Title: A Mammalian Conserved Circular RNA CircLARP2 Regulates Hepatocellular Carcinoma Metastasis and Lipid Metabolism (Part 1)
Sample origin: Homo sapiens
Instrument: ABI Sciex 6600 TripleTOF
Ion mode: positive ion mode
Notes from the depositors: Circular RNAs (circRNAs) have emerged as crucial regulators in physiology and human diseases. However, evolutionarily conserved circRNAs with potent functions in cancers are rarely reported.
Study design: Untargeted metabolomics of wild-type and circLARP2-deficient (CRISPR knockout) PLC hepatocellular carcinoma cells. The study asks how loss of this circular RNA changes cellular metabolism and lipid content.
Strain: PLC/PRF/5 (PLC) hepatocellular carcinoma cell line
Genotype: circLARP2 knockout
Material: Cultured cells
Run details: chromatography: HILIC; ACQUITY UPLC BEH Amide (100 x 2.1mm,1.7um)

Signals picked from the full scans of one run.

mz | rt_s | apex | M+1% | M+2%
328.3201 | 79 | 4.0e6 | - | -
542.3226 | 79 | 2.8e6 | - | -
320.2552 | 80 | 1.7e7 | 22 | -
290.2831 | 80 | 5.8e6 | - | -
343.3310 | 80 | 4.3e6 | - | -
263.2362 | 80 | 2.3e6 | - | -
284.2939 | 80 | 2.4e7 | - | -
336.2289 | 80 | 2.5e6 | - | -
280.2627 | 83 | 1.7e7 | 20 | -
324.2865 | 83 | 6.1e6 | - | -
296.2575 | 83 | 4.6e6 | - | -
285.2974 | 83 | 4.5e6 | - | -
279.2310 | 83 | 2.8e6 | - | -
390.1084 | 83 | 2.4e6 | - | -
372.3098 | 83 | 2.8e7 | 24 | -
369.3464 | 83 | 2.4e6 | - | -
497.3057 | 84 | 1.9e6 | - | -
286.2732 | 84 | 2.9e6 | - | -
496.3021 | 85 | 7.8e6 | - | -
286.3095 | 85 | 2.4e6 | - | -
461.2289 | 85 | 1.9e6 | - | -
301.1401 | 85 | 1.0e7 | 18 | -
468.3073 | 85 | 8.2e6 | 27 | -
485.2884 | 85 | 4.5e6 | 35 | -
362.3254 | 85 | 6.5e6 | - | -
596.3330 | 86 | 1.7e7 | 39 | -
530.3463 | 86 | 4.8e6 | 34 | -
200.2004 | 86 | 3.6e6 | - | -
279.1583 | 87 | 1.9e7 | 17 | -
445.2549 | 87 | 8.5e6 | 31 | -
209.0802 | 87 | 2.7e6 | - | -
324.2164 | 87 | 2.2e6 | - | -
522.3177 | 88 | 2.0e7 | 25 | -
398.3253 | 88 | 1.8e7 | 26 | -
237.1379 | 88 | 1.4e7 | 15 | -
548.2736 | 88 | 4.9e6 | - | -
590.3198 | 88 | 4.2e6 | - | -
228.2680 | 88 | 3.9e6 | 17 | -
251.9803 | 88 | 3.9e6 | - | -
385.2725 | 88 | 2.7e6 | - | -
570.2559 | 88 | 2.2e6 | - | -
598.2504 | 88 | 2.1e6 | - | -
517.3083 | 88 | 1.9e6 | - | -
253.9784 | 89 | 2.4e6 | - | -
242.2835 | 89 | 2.2e6 | - | -
544.3012 | 89 | 2.2e6 | 30 | -
318.2994 | 90 | 3.1e7 | 19 | -
526.2915 | 90 | 2.0e7 | 34 | 7
358.9789 | 90 | 2.0e7 | 12 | 63
554.2863 | 90 | 1.5e7 | 34 | 8
272.2939 | 90 | 5.9e6 | - | -
268.2628 | 90 | 3.3e6 | - | -
362.9726 | 90 | 2.1e6 | - | -
544.3384 | 90 | 1.7e7 | 30 | 10
572.3332 | 90 | 1.5e7 | 34 | 6
516.3049 | 90 | 5.6e6 | - | -
413.2673 | 90 | 5.2e6 | - | -
443.2394 | 90 | 3.1e6 | - | -
576.2682 | 90 | 3.0e6 | 45 | -
678.4769 | 90 | 2.7e6 | 49 | -
722.5028 | 90 | 2.3e6 | 46 | 18
214.2523 | 90 | 2.1e6 | - | -
511.2516 | 90 | 1.8e6 | - | -
452.3116 | 91 | 2.3e6 | 31 | -
495.2565 | 92 | 1.1e7 | 33 | 4
298.2733 | 92 | 7.5e6 | 22 | -
310.1580 | 92 | 3.4e6 | 29 | -
466.3153 | 92 | 2.6e6 | 29 | -
448.2892 | 92 | 2.0e6 | - | -
452.2763 | 92 | 1.9e6 | - | -
332.3303 | 93 | 6.3e6 | 28 | -
398.3618 | 93 | 5.0e6 | 27 | -
314.3408 | 93 | 3.6e6 | - | -
425.2134 | 93 | 2.8e6 | 23 | -
502.2917 | 94 | 9.2e6 | 28 | -
530.2866 | 94 | 7.1e6 | 30 | 8
548.3334 | 94 | 6.5e6 | 28 | 6
598.3491 | 94 | 5.0e6 | 34 | 7
386.3255 | 94 | 4.5e6 | 26 | -
634.4509 | 94 | 3.4e6 | 49 | -
389.2676 | 94 | 3.0e6 | 26 | -
524.2737 | 94 | 2.1e6 | 30 | -
570.3541 | 95 | 9.3e6 | 33 | -
532.3541 | 95 | 6.0e6 | 37 | -
284.2940 | 95 | 5.0e6 | 21 | -
542.3204 | 95 | 2.3e6 | 23 | -
510.3181 | 95 | 1.9e6 | - | -
520.3386 | 96 | 1.6e7 | 30 | 6
354.3357 | 97 | 1.6e7 | 26 | -
343.3311 | 97 | 5.5e6 | 25 | -
590.4248 | 97 | 3.7e6 | 37 | -
280.2628 | 98 | 5.6e6 | 21 | -
546.3986 | 98 | 3.5e6 | 32 | -
482.3233 | 98 | 2.9e6 | - | -
528.3076 | 99 | 2.9e6 | 23 | -
732.5448 | 99 | 2.8e6 | - | -
556.3023 | 99 | 2.7e6 | 33 | -
502.3726 | 101 | 2.3e6 | 40 | -
412.3409 | 101 | 2.0e6 | 28 | -
776.5709 | 101 | 1.9e6 | 46 | -
508.3387 | 102 | 8.8e6 | 27 | 4
332.3152 | 102 | 2.6e6 | 25 | 16
357.2604 | 102 | 2.5e6 | 25 | -
300.2888 | 102 | 1.7e7 | 19 | -
466.3284 | 102 | 7.7e6 | 26 | -
462.4142 | 102 | 5.1e6 | 27 | -
574.3490 | 102 | 4.7e6 | 28 | -
264.2678 | 102 | 2.5e6 | 23 | -
536.3335 | 102 | 2.4e6 | 35 | -
668.4119 | 102 | 2.0e6 | - | -
396.3438 | 103 | 1.7e7 | 25 | -
281.2943 | 103 | 1.1e7 | - | -
440.3697 | 103 | 9.2e6 | 26 | -
546.3545 | 103 | 8.0e6 | 32 | -
644.4925 | 103 | 4.9e6 | 35 | 9
688.5189 | 103 | 4.3e6 | 36 | 9
252.2680 | 103 | 3.1e6 | - | -
318.3147 | 103 | 2.9e6 | 24 | -
600.4665 | 104 | 5.1e6 | 39 | -
375.3208 | 104 | 5.0e6 | 21 | -
580.3596 | 104 | 2.2e6 | 35 | -
445.2340 | 107 | 2.1e7 | 23 | -
450.3203 | 107 | 2.0e7 | 25 | -
312.3250 | 107 | 1.0e7 | 16 | -
427.2441 | 107 | 8.1e6 | - | -
556.4405 | 107 | 5.5e6 | - | -
835.5309 | 107 | 4.3e6 | 48 | -
480.3674 | 107 | 4.0e6 | - | -
508.3985 | 107 | 2.0e6 | - | -
288.9211 | 108 | 2.5e6 | - | -
424.3044 | 109 | 5.8e6 | 30 | -
511.2515 | 109 | 1.9e6 | - | -
407.2780 | 109 | 2.7e7 | 25 | -
444.4036 | 109 | 1.3e7 | 26 | -
558.3777 | 109 | 7.8e6 | 42 | -
398.2614 | 109 | 6.6e6 | 27 | -
913.5409 | 109 | 4.7e6 | - | -
495.2566 | 109 | 4.2e6 | 29 | -
624.3867 | 109 | 2.7e6 | - | -
422.2887 | 109 | 2.6e6 | - | -
524.3335 | 110 | 2.6e7 | 28 | 5
337.2001 | 110 | 7.0e6 | 26 | -
342.3724 | 110 | 5.2e6 | - | -
422.3592 | 110 | 3.0e6 | - | -
544.3614 | 110 | 2.6e6 | - | -
529.3260 | 111 | 7.7e6 | - | -
546.3157 | 111 | 2.6e6 | - | -
300.3253 | 111 | 2.3e6 | - | -
319.1895 | 111 | 2.2e6 | - | -
518.3206 | 112 | 1.7e7 | 29 | -
512.4144 | 112 | 4.2e6 | - | -
790.5863 | 112 | 2.9e6 | 48 | -
390.3567 | 112 | 2.5e6 | - | -
914.5442 | 112 | 2.4e6 | - | -
384.3938 | 112 | 2.3e6 | - | -
478.3279 | 112 | 2.0e6 | - | -
284.2940 | 113 | 3.7e6 | - | -
459.2469 | 113 | 2.4e6 | - | -
580.2904 | 113 | 2.0e6 | - | -
286.3096 | 115 | 1.7e7 | 17 | -
338.3408 | 115 | 3.0e6 | 34 | -
468.3888 | 116 | 2.4e6 | - | -
572.3310 | 117 | 7.0e6 | 31 | -
702.5346 | 117 | 6.9e6 | 33 | -
279.1583 | 117 | 4.9e6 | 21 | -
746.5605 | 117 | 4.4e6 | 40 | -
485.2635 | 117 | 3.6e6 | - | -
408.3226 | 117 | 3.5e6 | 27 | -
504.3435 | 117 | 3.0e6 | 33 | -
612.3229 | 117 | 2.0e6 | - | -
346.3308 | 118 | 9.5e6 | 26 | -
454.3421 | 118 | 5.0e6 | - | -
454.2917 | 118 | 4.8e6 | 28 | -
560.3100 | 118 | 4.4e6 | 32 | -
270.3148 | 118 | 3.8e6 | 26 | -
422.2888 | 118 | 3.2e6 | - | -
628.2882 | 118 | 2.4e6 | - | -
529.5292 | 118 | 2.2e6 | - | -
410.4091 | 118 | 1.8e6 | - | -
450.3203 | 119 | 2.8e7 | - | -
658.5082 | 119 | 7.7e6 | 39 | 14
339.2885 | 119 | 3.4e6 | - | -
606.3063 | 119 | 3.3e6 | 38 | -
209.0802 | 119 | 3.0e6 | - | -
256.2992 | 119 | 2.6e6 | - | -
313.2728 | 119 | 2.0e6 | - | -
478.3516 | 119 | 2.0e6 | - | -
427.2444 | 120 | 7.4e6 | 26 | -
411.3572 | 121 | 3.0e6 | 36 | -
434.3383 | 122 | 8.4e6 | 28 | -
614.4823 | 122 | 8.3e6 | - | -
451.3247 | 122 | 7.1e6 | - | -
336.3253 | 122 | 5.9e6 | 29 | -
242.2836 | 122 | 3.1e6 | 16 | -
503.3408 | 122 | 2.0e6 | - | -
376.3177 | 122 | 5.2e6 | 26 | -
312.3252 | 122 | 5.0e6 | 25 | -
354.1990 | 122 | 3.5e6 | 23 | -
363.0973 | 123 | 2.3e6 | 23 | -
399.3936 | 123 | 2.0e6 | - | -
480.3079 | 124 | 1.7e7 | 24 | 4
508.3023 | 124 | 8.5e6 | 24 | 6
367.2835 | 124 | 6.5e6 | 23 | -
510.3545 | 124 | 4.8e6 | - | -
352.3201 | 124 | 3.7e6 | 24 | -
502.2900 | 124 | 3.3e6 | 21 | -
414.3566 | 124 | 2.9e6 | 25 | -
615.4855 | 124 | 2.6e6 | 29 | -
374.3021 | 124 | 2.4e6 | 19 | -
530.2847 | 124 | 2.0e6 | 35 | -
524.2713 | 126 | 2.0e6 | 31 | -
666.4325 | 127 | 1.9e7 | 36 | 9
360.3616 | 127 | 1.6e7 | 24 | 3
570.4563 | 127 | 7.6e6 | 32 | 8
372.3464 | 127 | 4.2e6 | 27 | -
548.3700 | 127 | 3.3e6 | 30 | 13
502.3266 | 127 | 3.1e6 | 16 | -
409.2705 | 127 | 2.2e6 | 17 | -
498.2017 | 127 | 2.0e6 | 28 | -
529.3560 | 128 | 2.0e7 | 29 | -
526.4302 | 128 | 6.4e6 | 35 | 7
408.2928 | 128 | 3.4e6 | 32 | -
496.1866 | 128 | 1.9e6 | - | -
692.4482 | 129 | 5.3e6 | 40 | -
389.2677 | 130 | 8.8e6 | 27 | 4
328.3204 | 130 | 3.8e6 | 19 | -
398.2616 | 130 | 3.0e6 | - | -
310.3097 | 130 | 2.2e6 | 21 | -
506.3597 | 132 | 1.3e7 | 26 | 4
482.4040 | 132 | 4.5e6 | 26 | 4
482.3601 | 133 | 9.6e6 | 30 | 5
263.2364 | 134 | 9.9e6 | 18 | -
364.2151 | 134 | 8.0e6 | 20 | 2
460.2792 | 134 | 4.0e6 | 22 | -
245.2259 | 134 | 3.5e6 | 18 | -
559.5186 | 134 | 3.3e6 | 34 | -
482.2612 | 135 | 2.8e6 | 24 | -
438.2971 | 136 | 2.4e7 | 24 | 4
302.2448 | 136 | 8.3e6 | 22 | -
760.5770 | 136 | 2.3e6 | 39 | 12
508.3758 | 138 | 7.1e6 | 29 | 5
716.5507 | 138 | 2.6e6 | 41 | 11
536.3703 | 140 | 2.5e6 | 30 | -
464.3130 | 141 | 7.5e6 | 26 | 4
672.5244 | 142 | 3.2e6 | 39 | 10
651.4415 | 143 | 3.4e6 | - | -
430.2338 | 144 | 5.0e6 | 26 | 9
226.1461 | 144 | 4.8e6 | 17 | -
429.2258 | 144 | 2.8e6 | - | -
650.4380 | 146 | 9.4e6 | - | -
446.4198 | 146 | 5.9e6 | 28 | 5
309.3257 | 146 | 4.6e6 | 19 | -
534.4510 | 146 | 4.5e6 | 40 | 8
628.4984 | 146 | 3.6e6 | 33 | 8
428.2182 | 146 | 3.5e6 | - | -
211.1226 | 146 | 2.1e6 | 14 | -
355.2814 | 146 | 2.1e6 | 22 | -
308.1427 | 146 | 1.9e6 | 25 | -
676.4535 | 150 | 5.1e6 | 39 | -
694.4642 | 150 | 2.1e6 | - | -
494.3599 | 150 | 1.9e6 | - | -
354.3360 | 151 | 3.7e6 | - | -
584.4722 | 151 | 3.4e6 | 37 | 8
424.3753 | 151 | 2.6e6 | - | -
370.4037 | 154 | 2.3e6 | 28 | -
319.1898 | 154 | 2.0e6 | 25 | -
300.2891 | 154 | 2.0e6 | 18 | -
540.4461 | 155 | 3.2e6 | 32 | -
512.3363 | 155 | 2.2e6 | 39 | -
387.2666 | 156 | 1.3e7 | 22 | 2
415.0416 | 156 | 9.5e6 | 18 | 63
737.4542 | 156 | 3.4e6 | 47 | 14
720.4789 | 156 | 2.1e6 | 36 | 11
428.3725 | 157 | 7.9e6 | 29 | 5
330.2454 | 158 | 5.8e6 | 19 | -
496.4199 | 159 | 2.2e6 | 27 | -
546.3520 | 160 | 4.3e6 | 31 | 8
427.3021 | 160 | 4.2e6 | 23 | 4
326.3048 | 163 | 3.0e6 | 27 | -
376.3178 | 164 | 1.2e7 | 26 | 3
314.3411 | 164 | 4.7e6 | 22 | -
413.2823 | 164 | 4.4e6 | 24 | 3
489.2603 | 164 | 4.2e6 | 31 | -
354.3359 | 164 | 2.4e6 | 26 | -
511.5189 | 164 | 2.2e6 | 32 | -
336.3254 | 164 | 2.1e6 | 25 | -
454.3882 | 164 | 2.0e6 | 32 | -
297.2894 | 165 | 4.4e6 | 21 | -
381.2417 | 165 | 3.2e6 | 20 | -
436.3542 | 165 | 3.0e6 | 29 | -
550.3858 | 167 | 9.1e6 | 34 | 7
298.3462 | 169 | 3.2e6 | 19 | -
504.3050 | 173 | 2.1e6 | 25 | -
482.3233 | 174 | 1.1e7 | 28 | 4
356.2609 | 175 | 3.5e6 | 25 | -
374.3622 | 175 | 1.9e6 | 21 | -
647.5018 | 176 | 2.3e7 | 43 | 11
366.2307 | 176 | 1.9e7 | 21 | 2
265.2519 | 176 | 1.9e7 | 17 | 3
407.2570 | 176 | 1.7e7 | 22 | 3
582.5231 | 176 | 1.2e7 | 94 | -
270.3148 | 176 | 1.1e7 | 22 | -
247.2414 | 176 | 9.9e6 | 21 | -
441.8876 | 176 | 7.0e6 | 65 | -
426.2878 | 176 | 6.6e6 | 21 | -
330.2454 | 176 | 3.1e6 | - | -
361.2516 | 176 | 2.9e6 | 21 | -
226.2160 | 176 | 2.7e6 | 15 | -
508.3392 | 176 | 2.6e6 | 27 | -
631.5246 | 176 | 2.6e6 | 55 | 22
678.4686 | 176 | 2.5e6 | 42 | 29
284.3305 | 176 | 2.5e6 | 29 | -
722.5239 | 176 | 2.4e6 | 46 | -
379.2244 | 176 | 2.2e6 | 13 | 32
240.2315 | 176 | 2.1e6 | - | -
212.2003 | 176 | 2.0e6 | 13 | -
299.3050 | 176 | 1.9e6 | - | -
637.4736 | 177 | 4.3e6 | 39 | 38
723.1584 | 177 | 4.1e6 | 119 | -
585.5316 | 177 | 3.7e6 | 37 | -
928.7730 | 177 | 3.6e6 | 61 | 24
918.7442 | 177 | 2.4e6 | 54 | 39
575.0358 | 177 | 2.1e6 | 51 | -
392.3124 | 177 | 1.9e6 | - | -
321.7654 | 177 | 1.8e6 | 57 | -
388.3928 | 181 | 3.0e7 | 25 | -
353.2656 | 181 | 4.9e6 | 22 | -
704.4841 | 181 | 2.5e6 | 38 | -
313.2730 | 181 | 1.9e6 | 22 | -
397.2916 | 182 | 1.5e7 | 24 | 3
696.5065 | 182 | 3.0e6 | 47 | -
283.2631 | 182 | 1.9e6 | - | -
415.2357 | 183 | 2.0e6 | - | -
508.3753 | 185 | 1.5e7 | 29 | 5
408.3076 | 185 | 5.5e6 | 23 | -
694.4640 | 185 | 1.9e6 | 35 | -
228.1954 | 186 | 5.3e6 | 13 | -
250.1772 | 186 | 3.1e6 | 13 | -
226.1796 | 186 | 2.0e6 | 15 | -
431.3835 | 187 | 1.0e7 | 27 | 4
457.4721 | 190 | 2.1e6 | 29 | 6
510.3916 | 193 | 2.9e6 | - | -
411.3074 | 199 | 2.6e7 | 24 | 3
466.3287 | 199 | 8.2e6 | 27 | 5
488.3106 | 199 | 1.9e6 | 26 | -
431.3836 | 205 | 8.6e6 | 27 | 4
228.1955 | 205 | 3.6e6 | 16 | -
391.3411 | 208 | 2.5e6 | 23 | -
437.3231 | 208 | 2.3e6 | 26 | -
436.3990 | 209 | 2.5e6 | 27 | 5
474.3127 | 214 | 3.9e6 | 32 | 5
519.3705 | 214 | 2.1e6 | 35 | 8
439.3389 | 217 | 2.8e6 | 29 | 4
447.3363 | 219 | 1.9e6 | 31 | 7
398.4350 | 220 | 3.1e6 | 32 | 4
328.3205 | 227 | 2.6e6 | 21 | -
423.4664 | 228 | 2.7e6 | 29 | 4
415.2981 | 232 | 2.3e6 | 24 | 4
552.4017 | 239 | 2.0e6 | 32 | 6
339.2867 | 241 | 2.1e6 | 22 | -
284.2942 | 249 | 1.4e7 | 21 | 2
365.3021 | 251 | 1.9e6 | 23 | -
310.3097 | 259 | 5.1e6 | 19 | 2
332.2917 | 259 | 2.3e6 | 20 | -
651.4026 | 260 | 1.9e6 | 41 | 10
381.2966 | 272 | 6.5e6 | 24 | -
443.2670 | 272 | 2.7e6 | 23 | -
558.4356 | 273 | 1.3e7 | 42 | 10
425.3226 | 273 | 9.0e6 | 28 | 4
536.4064 | 274 | 2.9e6 | 35 | 6
485.5030 | 276 | 7.5e6 | 36 | -
423.3356 | 278 | 1.9e6 | 35 | -
256.2629 | 280 | 2.1e6 | - | -
209.0803 | 282 | 8.3e6 | 14 | -
429.2391 | 283 | 2.8e7 | 26 | 6
543.2229 | 283 | 5.6e6 | 38 | -
516.2623 | 283 | 3.1e6 | 34 | -
865.5113 | 283 | 2.6e6 | 58 | -
478.3880 | 283 | 2.4e6 | 43 | -
301.1402 | 283 | 2.2e6 | - | -
464.3723 | 284 | 5.9e6 | 32 | -
492.4037 | 284 | 3.2e6 | 35 | -
535.2929 | 284 | 2.3e6 | 39 | -
611.2096 | 284 | 2.0e6 | 37 | -
279.1584 | 285 | 4.6e6 | 19 | -
288.9214 | 288 | 3.6e6 | - | -
456.4402 | 289 | 1.8e7 | 34 | 6
449.3520 | 294 | 4.4e6 | 32 | -
494.3599 | 300 | 4.8e6 | 29 | 5
407.3850 | 308 | 2.6e6 | 23 | -
441.3545 | 314 | 4.2e6 | 27 | 4
471.1046 | 320 | 2.6e6 | 25 | 59
417.2544 | 324 | 3.1e6 | 26 | 5
361.1919 | 324 | 2.1e6 | 25 | -
473.3171 | 325 | 1.4e7 | 33 | 6
518.3750 | 325 | 6.0e6 | 35 | 6
546.4062 | 325 | 1.9e6 | 34 | 8
606.4482 | 358 | 4.3e6 | 36 | 8
367.3176 | 358 | 2.7e6 | 20 | -
615.3668 | 366 | 5.7e6 | 43 | 10
